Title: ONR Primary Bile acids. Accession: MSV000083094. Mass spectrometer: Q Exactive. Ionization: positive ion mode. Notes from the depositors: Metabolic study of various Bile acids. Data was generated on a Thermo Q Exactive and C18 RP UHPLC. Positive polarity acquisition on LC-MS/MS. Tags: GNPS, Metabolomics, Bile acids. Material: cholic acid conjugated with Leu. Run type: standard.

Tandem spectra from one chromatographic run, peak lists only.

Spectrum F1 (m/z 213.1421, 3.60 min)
213.1418 100
145.0428 38
129.0479 20
195.1311 19
197.1103 9
131.0270 7
179.1001 7
147.0219 4
149.9409 3

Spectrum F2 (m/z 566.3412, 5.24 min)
566.3427 100
132.1019 21
468.3473 20
337.2519 10
237.0267 5
383.2195 5
319.2421 5
318.1419 5
382.3728 5
410.4216 5
92.0317 5
56.0310 4

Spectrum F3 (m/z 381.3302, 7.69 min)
381.3294 100
129.0478 23
145.0427 22
80.9483 5
331.3643 5
271.0431 4
111.0213 4

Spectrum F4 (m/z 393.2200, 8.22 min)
329.1769 100
347.1881 39
309.1499 14
311.1662 14
327.1606 12
307.1363 10
83.9636 7
307.0053 6
81.8781 6
50.0433 6
79.0071 5

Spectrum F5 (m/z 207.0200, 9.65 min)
115.9640 100
133.9745 38
184.0016 16
165.9909 10
156.9904 5

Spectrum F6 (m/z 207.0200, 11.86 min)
115.9641 100
133.9746 37
184.0015 15
165.9910 9
156.9906 5
116.9723 5
165.1136 5
